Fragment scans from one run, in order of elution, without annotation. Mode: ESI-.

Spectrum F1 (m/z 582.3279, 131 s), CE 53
52.0771 | 65; 55.0188 | 70; 56.0093 | 62; 73.0296 | 100; 155.2000 | 73; 204.0623 | 91; 242.2281 | 79; 344.9292 | 97

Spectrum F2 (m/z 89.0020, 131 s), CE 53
71.0139 | 100; 87.0094 | 74

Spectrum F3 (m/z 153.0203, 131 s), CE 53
65.9337 | 19; 79.9579 | 28; 102.8922 | 19; 108.0227 | 100; 109.0309 | 43

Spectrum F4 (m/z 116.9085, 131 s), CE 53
55.0187 | 17; 73.0296 | 100

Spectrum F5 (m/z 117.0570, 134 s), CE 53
55.0187 | 13; 73.0296 | 100

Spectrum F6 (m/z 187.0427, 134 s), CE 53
50.0750 | 20; 50.1298 | 16; 54.6768 | 18; 61.7038 | 21; 115.0221 | 100; 121.1916 | 19; 135.2371 | 25; 147.7705 | 21; 187.0424 | 62

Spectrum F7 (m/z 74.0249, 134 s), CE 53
50.8745 | 12; 53.1363 | 12; 66.4183 | 14; 74.0248 | 100

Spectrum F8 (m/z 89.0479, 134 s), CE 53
71.0138 | 100; 87.0092 | 78

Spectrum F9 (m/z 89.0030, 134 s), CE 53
71.0140 | 100; 87.0095 | 76

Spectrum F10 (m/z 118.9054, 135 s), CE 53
74.9073 | 98; 115.4871 | 100

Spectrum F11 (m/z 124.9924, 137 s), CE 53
79.9577 | 25; 96.9610 | 100; 124.9926 | 25

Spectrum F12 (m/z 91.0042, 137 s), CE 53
63.6067 | 88; 64.4086 | 100; 83.9527 | 96

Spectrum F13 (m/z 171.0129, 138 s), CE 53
52.0253 | 5; 79.9576 | 100; 91.9744 | 7; 107.0514 | 15; 148.8207 | 6; 171.0134 | 40

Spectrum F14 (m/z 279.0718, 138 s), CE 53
52.1707 | 68; 60.0885 | 72; 69.6428 | 89; 75.9696 | 81; 135.7054 | 87; 232.4292 | 100; 270.3185 | 99

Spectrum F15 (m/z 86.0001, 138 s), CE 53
53.8375 | 23; 54.3595 | 25; 70.2493 | 22; 80.4659 | 27; 86.0002 | 100

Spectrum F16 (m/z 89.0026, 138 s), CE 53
71.0140 | 100; 87.0095 | 85

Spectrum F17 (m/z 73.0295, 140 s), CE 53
55.0187 | 15; 73.0296 | 100

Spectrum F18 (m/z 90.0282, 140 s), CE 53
52.9224 | 1; 66.9791 | 2; 72.0173 | 3; 72.9081 | 1; 90.0283 | 100

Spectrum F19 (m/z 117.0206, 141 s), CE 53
66.0096 | 34; 71.9951 | 33; 73.0299 | 36; 74.0331 | 100; 80.0317 | 31; 91.9715 | 39; 91.9766 | 40; 101.8932 | 39

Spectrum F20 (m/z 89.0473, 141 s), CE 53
71.0138 | 100; 72.9929 | 17; 87.0093 | 63

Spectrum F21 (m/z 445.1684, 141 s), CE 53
59.0886 | 19; 69.9881 | 16; 79.9577 | 100; 91.0147 | 17; 91.9770 | 24; 97.9863 | 19; 222.0810 | 59

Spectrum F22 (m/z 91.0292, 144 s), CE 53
51.3565 | 11; 66.6485 | 11; 91.0293 | 100

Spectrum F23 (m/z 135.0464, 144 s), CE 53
89.0252 | 34; 91.9753 | 37; 97.9815 | 18; 99.9269 | 62; 107.0514 | 22; 135.0464 | 100

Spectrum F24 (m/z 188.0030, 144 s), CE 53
79.9577 | 93; 107.0391 | 20; 108.0468 | 100; 116.0522 | 3; 188.0031 | 25

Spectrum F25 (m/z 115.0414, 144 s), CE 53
54.6760 | 87; 71.6186 | 100; 76.1428 | 96; 78.4964 | 77; 90.6248 | 89

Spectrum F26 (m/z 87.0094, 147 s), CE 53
50.5344 | 14; 51.2327 | 16; 83.8252 | 16; 87.0095 | 100

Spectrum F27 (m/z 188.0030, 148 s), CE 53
79.9577 | 100; 80.9573 | 14; 83.9513 | 9; 108.0419 | 18; 109.0307 | 14; 109.0438 | 15; 109.0502 | 81; 141.0385 | 10

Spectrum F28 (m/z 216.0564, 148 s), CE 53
78.9082 | 16; 79.9575 | 30; 91.9755 | 26; 107.0389 | 28; 112.9388 | 20; 114.0259 | 100; 136.0417 | 58; 167.1360 | 22; 180.0745 | 21; 186.0469 | 27; 191.1461 | 22; 194.1306 | 20; 205.2219 | 22; 211.0951 | 19; 216.0588 | 19

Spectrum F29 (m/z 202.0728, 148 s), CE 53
72.0453 | 64; 72.2814 | 66; 100.7317 | 66; 102.0573 | 99; 160.7677 | 78; 202.0727 | 100

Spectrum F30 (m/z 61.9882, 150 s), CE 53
61.9883 | 100

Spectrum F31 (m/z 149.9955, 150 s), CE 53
52.2246 | 66; 63.1610 | 73; 90.2252 | 72; 100.2472 | 75; 106.0058 | 100; 107.1741 | 95; 110.0185 | 80; 127.6098 | 80; 129.5830 | 78

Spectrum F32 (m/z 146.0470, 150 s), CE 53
58.0296 | 61; 73.9375 | 22; 102.0571 | 100; 146.0472 | 70

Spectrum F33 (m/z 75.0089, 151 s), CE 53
50.3093 | 12; 51.3126 | 10; 59.2129 | 10; 70.8999 | 12; 75.0090 | 100

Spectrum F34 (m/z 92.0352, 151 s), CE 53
63.5336 | 31; 64.5584 | 38; 65.4480 | 31; 92.0354 | 100

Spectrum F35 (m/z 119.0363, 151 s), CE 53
68.9346 | 11; 72.9932 | 65; 75.0090 | 29; 119.0364 | 100

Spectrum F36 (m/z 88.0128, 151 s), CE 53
50.4310 | 91; 61.0623 | 100

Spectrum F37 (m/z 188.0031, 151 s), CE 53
64.0053 | 13; 77.9373 | 13; 79.9577 | 16; 81.9535 | 80; 81.9618 | 19; 107.0390 | 17; 108.0466 | 100; 121.8924 | 16; 150.0938 | 15

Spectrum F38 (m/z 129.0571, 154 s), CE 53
51.0459 | 61; 56.0751 | 65; 94.9886 | 71; 108.1491 | 69; 120.9532 | 73; 129.0566 | 100

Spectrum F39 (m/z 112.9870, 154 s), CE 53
67.9866 | 19; 68.9958 | 100; 91.9726 | 50; 107.0419 | 19

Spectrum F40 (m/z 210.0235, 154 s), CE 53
53.9895 | 5; 79.9577 | 88; 92.0311 | 6; 130.0676 | 100; 201.1100 | 7; 210.0236 | 51

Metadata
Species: Rattus norvegicus
Instrument: Thermo Q Exactive Orbitrap
Sample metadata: health: chronic social isolation (depression model); material: serum; dose: 15 mg/kg/day; time: 3 weeks treatment; treatment: fluoxetine; chromatography: HILIC; SeQuant ZIC-HILIC (150 x 2.1mm,5um)
Project: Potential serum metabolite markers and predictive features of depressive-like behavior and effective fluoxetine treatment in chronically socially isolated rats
